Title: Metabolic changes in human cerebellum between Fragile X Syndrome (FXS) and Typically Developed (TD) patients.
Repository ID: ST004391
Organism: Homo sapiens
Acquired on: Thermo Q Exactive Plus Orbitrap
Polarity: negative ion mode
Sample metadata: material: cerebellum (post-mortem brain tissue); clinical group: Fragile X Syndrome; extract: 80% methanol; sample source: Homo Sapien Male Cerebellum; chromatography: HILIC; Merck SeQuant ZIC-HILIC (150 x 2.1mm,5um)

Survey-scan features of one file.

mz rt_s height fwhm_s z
163.062 919 2.9e5 10 -
100.984 919 2.0e5 138 -
133.051 919 1.9e5 10 -
121.028 921 2.4e5 26 -
166.053 922 5.7e5 13 -
91.021 922 2.6e5 30 -
93.033 923 9.6e5 6 -
90.932 925 3.8e5 6 -
106.040 926 2.0e6 10 1
115.075 926 5.5e5 60 -
83.024 926 4.9e5 4 -
148.051 926 3.4e5 9 1
91.029 926 2.6e5 7 -
134.035 926 2.4e5 10 -
131.035 926 2.2e5 10 -
107.024 926 2.0e5 9 -
98.023 926 1.9e5 55 -
90.932 932 4.4e5 7 -
93.033 934 9.7e5 13 -
166.053 934 5.3e5 9 -
107.035 935 5.8e5 4 -
131.035 935 2.0e5 6 -
91.029 935 1.9e5 10 -
146.024 939 2.3e5 33 -
166.053 941 5.1e5 6 -
90.932 941 4.1e5 7 -
94.992 942 2.4e5 25 -
121.028 947 2.3e5 10 -
106.040 948 1.4e6 4 -
166.053 948 5.2e5 22 -
132.056 948 3.2e5 9 -
93.033 955 9.2e5 15 -
129.091 955 7.2e5 23 -
121.028 955 2.5e5 9 -
90.932 958 4.1e5 7 -
121.028 960 2.3e5 10 -
93.033 963 9.5e5 13 -
107.035 963 4.6e5 12 1
90.932 966 4.0e5 7 -
100.984 968 2.6e5 41 -
94.979 970 3.4e5 6 -
121.028 970 2.4e5 7 -
166.053 971 4.8e5 10 -
89.023 971 4.4e5 17 -
129.091 973 7.3e5 29 -
93.033 974 9.7e5 7 -
109.040 974 4.9e5 32 -
94.979 977 3.5e5 10 -
100.984 977 3.3e5 9 -
90.932 982 3.3e5 7 -
107.035 983 6.1e5 10 -
136.051 983 2.4e5 15 -
91.029 983 2.0e5 17 -
93.033 984 9.0e5 6 -
100.984 984 4.1e5 7 -
83.024 986 2.9e5 10 -
